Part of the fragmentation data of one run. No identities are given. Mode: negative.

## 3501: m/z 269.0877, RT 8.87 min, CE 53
89.0250 = 100;
70.9400 = 49;
179.8382 = 47;
66.9452 = 46;
171.0687 = 46

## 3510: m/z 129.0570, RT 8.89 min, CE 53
84.9436 = 100;
126.7487 = 46;
56.0194 = 43;
50.6717 = 38

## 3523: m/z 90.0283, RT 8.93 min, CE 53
90.0284 = 100;
67.6597 = 3;
65.8142 = 3;
69.1763 = 3;
75.4763 = 3

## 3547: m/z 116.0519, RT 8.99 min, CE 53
116.0521 = 100;
91.9748 = 3;
53.2760 = 2;
61.4696 = 1;
96.7994 = 1;
72.3164 = 1;
63.5768 = 1;
52.9663 = 1

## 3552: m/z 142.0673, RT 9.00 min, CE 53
142.0675 = 100;
116.0519 = 10;
87.9642 = 7;
76.9233 = 5

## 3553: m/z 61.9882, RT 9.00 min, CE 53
61.9883 = 100

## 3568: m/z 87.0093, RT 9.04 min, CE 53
87.0096 = 100;
78.9515 = 24;
60.0617 = 22;
54.0319 = 19

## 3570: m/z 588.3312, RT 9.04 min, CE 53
529.3127 = 100;
78.9594 = 77;
304.2377 = 10;
59.0138 = 8;
528.3093 = 6;
91.9766 = 5;
303.2333 = 4;
168.0445 = 4;
152.9970 = 3;
288.8475 = 2;
96.9706 = 2;
91.9716 = 2;
297.1361 = 2

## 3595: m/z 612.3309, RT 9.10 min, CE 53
78.9594 = 100;
554.3243 = 59;
91.9740 = 9;
59.0138 = 6;
168.0443 = 5;
152.9968 = 4;
207.7780 = 3;
144.8762 = 3;
169.8634 = 3;
70.0374 = 3;
78.0216 = 3

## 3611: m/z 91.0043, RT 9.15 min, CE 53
52.8320 = 100;
51.9238 = 87

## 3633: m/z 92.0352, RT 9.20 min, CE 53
92.0351 = 100;
71.0089 = 8;
77.7940 = 7;
77.7610 = 7;
74.6791 = 7

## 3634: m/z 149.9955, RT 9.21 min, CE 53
91.9756 = 100;
149.9951 = 56;
83.6072 = 41;
117.7211 = 40;
137.7068 = 37;
117.3218 = 34;
73.5101 = 33;
66.9494 = 32;
56.3167 = 29;
53.7295 = 27;
51.5304 = 26

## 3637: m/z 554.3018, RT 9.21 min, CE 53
78.9594 = 100;
279.2331 = 54;
504.3092 = 39;
269.2489 = 31;
554.3023 = 22;
494.3250 = 21;
224.0700 = 7;
168.0442 = 6;
152.9972 = 4

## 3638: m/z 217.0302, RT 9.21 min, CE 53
70.2743 = 100;
61.3729 = 98;
69.1135 = 95;
168.4092 = 94;
179.7282 = 94;
72.3569 = 92;
144.2845 = 92;
66.7502 = 80;
57.2086 = 75;
51.2141 = 72

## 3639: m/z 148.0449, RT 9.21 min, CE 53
91.9753 = 100;
148.0450 = 58;
79.9604 = 35;
81.0393 = 31;
52.0014 = 26

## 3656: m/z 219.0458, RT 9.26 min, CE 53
208.0015 = 100;
207.6151 = 98;
61.5365 = 85;
108.9481 = 85;
85.4267 = 83;
63.9922 = 82;
176.3243 = 82;
72.3321 = 79;
57.5721 = 77;
52.3870 = 76;
61.4618 = 76;
62.5288 = 74;
54.5688 = 72;
79.1449 = 70;
54.4013 = 68

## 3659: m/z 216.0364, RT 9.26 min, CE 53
91.9739 = 100;
190.0725 = 46;
172.8239 = 35;
51.9981 = 24

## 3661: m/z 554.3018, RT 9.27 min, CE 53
78.9594 = 100;
505.3129 = 51;
280.2363 = 37;
279.2331 = 15;
91.9733 = 8;
439.8619 = 4;
168.0441 = 4;
532.3538 = 3;
152.9976 = 3;
167.0225 = 3;
109.9603 = 3

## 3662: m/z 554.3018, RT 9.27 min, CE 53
78.9594 = 100;
279.2326 = 42;
504.3109 = 33;
281.2485 = 32;
506.3241 = 28;
224.0687 = 5;
152.9969 = 5;
168.0441 = 4;
278.3131 = 3;
280.2376 = 2;
279.2016 = 2;
96.9705 = 2;
274.7484 = 2;
197.0197 = 2;
475.2772 = 2;
327.0840 = 2;
271.7254 = 2

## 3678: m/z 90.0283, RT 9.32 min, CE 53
90.0285 = 100;
81.8749 = 4;
79.9631 = 3;
55.7535 = 3

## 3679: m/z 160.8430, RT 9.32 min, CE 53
160.8433 = 100;
104.1116 = 1;
76.0832 = 1;
71.0978 = 1

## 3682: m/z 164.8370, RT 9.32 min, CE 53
164.8370 = 100;
91.9745 = 8;
111.5653 = 3;
94.8576 = 3;
156.4670 = 3;
69.4168 = 3;
67.8482 = 2;
64.8006 = 2;
59.3350 = 2;
60.1072 = 2

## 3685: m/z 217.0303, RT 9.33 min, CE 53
102.3234 = 100;
135.1152 = 95;
121.7145 = 93;
82.1729 = 91;
215.2773 = 88;
67.2910 = 77;
50.4982 = 74;
52.0402 = 74;
62.5364 = 73;
84.4870 = 72

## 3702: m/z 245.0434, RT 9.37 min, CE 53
59.0137 = 100;
245.0434 = 62;
91.9736 = 56;
131.7753 = 50;
153.3516 = 47;
141.3283 = 47;
132.4791 = 45;
63.3889 = 43;
64.5923 = 40;
60.5551 = 38;
63.5994 = 36;
62.7829 = 35

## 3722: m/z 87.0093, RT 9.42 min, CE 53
87.0095 = 100;
70.2352 = 21;
51.5127 = 20;
78.3606 = 19;
55.0905 = 18;
50.0086 = 16

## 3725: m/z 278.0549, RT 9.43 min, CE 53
225.7610 = 100;
110.5359 = 95;
87.3049 = 94;
57.6380 = 82;
54.9670 = 72;
51.7229 = 71

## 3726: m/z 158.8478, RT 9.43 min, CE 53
158.8477 = 100;
147.9314 = 5;
58.2990 = 4;
59.9112 = 4;
71.8474 = 4;
97.2107 = 4;
63.1276 = 4;
99.4495 = 4;
54.2807 = 4;
59.1267 = 4

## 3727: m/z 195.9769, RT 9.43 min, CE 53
160.8432 = 100;
72.9432 = 5;
70.9461 = 5;
91.9731 = 3;
169.0874 = 3

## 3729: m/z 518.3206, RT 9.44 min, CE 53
78.9594 = 100;
466.3328 = 13;
518.3220 = 12;
168.0442 = 5;
377.2466 = 5

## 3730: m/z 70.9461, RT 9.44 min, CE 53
54.8860 = 100

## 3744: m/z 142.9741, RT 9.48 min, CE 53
72.9433 = 100;
97.5385 = 85;
62.4669 = 83;
74.8510 = 78;
116.4181 = 75;
75.9105 = 71

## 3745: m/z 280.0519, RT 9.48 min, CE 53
91.9757 = 100;
133.9995 = 63;
101.0316 = 62;
232.1167 = 55;
121.8437 = 51;
144.1761 = 50;
181.1185 = 47;
73.0477 = 46;
55.0133 = 46

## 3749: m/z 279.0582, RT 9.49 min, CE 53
166.2029 = 100;
155.7945 = 90;
97.4226 = 83;
54.1129 = 83;
75.8071 = 83;
111.8223 = 79;
112.5061 = 78;
55.1274 = 74;
62.9375 = 71;
51.2206 = 67;
53.6880 = 64;
50.6846 = 64

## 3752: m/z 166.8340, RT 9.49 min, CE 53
166.8348 = 100;
124.0163 = 14;
91.9763 = 13;
50.0361 = 10;
53.0564 = 8

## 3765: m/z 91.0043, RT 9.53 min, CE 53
69.4368 = 100;
58.1071 = 84;
54.7866 = 83

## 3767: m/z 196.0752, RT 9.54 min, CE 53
160.8433 = 100;
146.0836 = 13;
59.0136 = 12;
70.9462 = 3;
72.9433 = 3

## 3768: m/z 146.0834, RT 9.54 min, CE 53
59.0137 = 100;
146.0833 = 17

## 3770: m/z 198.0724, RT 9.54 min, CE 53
162.8403 = 100;
160.8434 = 38;
146.0835 = 7;
59.0136 = 5;
72.9433 = 2

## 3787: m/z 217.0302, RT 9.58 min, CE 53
217.0300 = 100;
91.9758 = 41;
110.7841 = 18;
85.0367 = 17;
138.3757 = 16;
66.7983 = 16

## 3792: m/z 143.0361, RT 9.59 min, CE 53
71.0139 = 100;
85.0303 = 78;
91.9740 = 67;
143.0362 = 66;
69.0347 = 63;
87.0092 = 57;
87.0180 = 32

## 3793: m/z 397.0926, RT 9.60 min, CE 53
217.0303 = 100;
389.7927 = 7;
150.0380 = 7;
70.0277 = 6;
67.9644 = 6;
53.0666 = 5

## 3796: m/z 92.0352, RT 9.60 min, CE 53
92.0353 = 100;
70.3419 = 10;
84.9871 = 8;
51.8411 = 8;
75.3119 = 8;
57.3621 = 8;
69.5240 = 8

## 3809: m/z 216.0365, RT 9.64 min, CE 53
216.0369 = 100;
91.9759 = 29;
134.9572 = 27;
56.0081 = 25

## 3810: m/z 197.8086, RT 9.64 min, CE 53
162.8403 = 100;
197.8088 = 57;
160.8433 = 32;
162.8608 = 2

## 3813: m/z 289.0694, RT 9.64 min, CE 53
91.9749 = 100;
230.7938 = 83;
118.0844 = 79;
126.9859 = 75

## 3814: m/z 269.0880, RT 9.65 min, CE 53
89.0251 = 100;
253.0023 = 71;
58.5501 = 63;
63.3372 = 60;
91.3825 = 57;
56.3368 = 49

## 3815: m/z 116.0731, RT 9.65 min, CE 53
116.0730 = 100;
107.5731 = 8;
72.3389 = 7;
85.4038 = 7;
96.6756 = 7;
51.3280 = 6;
51.5562 = 6

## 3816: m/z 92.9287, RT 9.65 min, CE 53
92.9288 = 100;
83.1145 = 16;
72.4923 = 15

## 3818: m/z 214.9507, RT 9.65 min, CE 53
59.0137 = 100;
91.9722 = 79;
91.9777 = 59

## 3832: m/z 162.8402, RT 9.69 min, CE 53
162.8403 = 100

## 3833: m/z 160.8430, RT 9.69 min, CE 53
160.8432 = 100;
71.0138 = 1;
85.0297 = 1;
59.0136 = 1;
73.0295 = 1

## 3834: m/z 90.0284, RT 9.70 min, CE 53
90.0285 = 100;
72.0174 = 5;
52.7004 = 3;
51.6275 = 3

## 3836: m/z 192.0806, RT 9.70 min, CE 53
132.0318 = 100;
153.6492 = 90;
147.4592 = 83;
51.4733 = 75;
64.6550 = 74;
121.1667 = 73;
72.6982 = 64;
52.6157 = 61

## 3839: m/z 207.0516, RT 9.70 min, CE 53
87.0097 = 100;
91.9733 = 90;
147.8231 = 82;
50.9119 = 72

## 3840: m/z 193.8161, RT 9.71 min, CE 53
70.9461 = 100;
87.9734 = 32;
158.8478 = 15;
119.9314 = 9

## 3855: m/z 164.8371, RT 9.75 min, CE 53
164.8372 = 100;
79.9578 = 9;
103.0583 = 1;
91.9744 = 1;
136.0273 = 1;
74.0550 = 1

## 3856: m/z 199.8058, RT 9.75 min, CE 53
164.8372 = 100;
162.8403 = 98;
199.8060 = 63;
88.1173 = 7;
72.9434 = 7

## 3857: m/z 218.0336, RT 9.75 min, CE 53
198.2681 = 100;
201.3205 = 93;
87.2238 = 81;
69.7599 = 78;
52.0394 = 69

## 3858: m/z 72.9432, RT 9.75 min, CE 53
67.8721 = 100;
53.2100 = 95

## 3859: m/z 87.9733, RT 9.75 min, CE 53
51.8640 = 100;
54.6278 = 98;
75.4149 = 91;
57.0939 = 85

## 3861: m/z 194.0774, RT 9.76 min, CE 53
70.9461 = 100;
87.9732 = 24;
158.8481 = 20;
107.1397 = 8;
170.9844 = 8

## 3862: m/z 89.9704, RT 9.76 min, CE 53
62.8986 = 100;
61.9567 = 96;
61.0010 = 88

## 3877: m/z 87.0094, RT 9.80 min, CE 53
87.0093 = 100;
77.9229 = 11;
54.1234 = 9

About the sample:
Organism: Rattus norvegicus
MS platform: Thermo Q Exactive Orbitrap
Study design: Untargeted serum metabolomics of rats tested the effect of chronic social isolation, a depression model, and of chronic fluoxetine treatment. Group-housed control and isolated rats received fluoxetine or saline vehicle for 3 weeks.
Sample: treatment: fluoxetine; time: 3 weeks treatment; dose: 15 mg/kg/day; health: control (group housed); material: serum
Project: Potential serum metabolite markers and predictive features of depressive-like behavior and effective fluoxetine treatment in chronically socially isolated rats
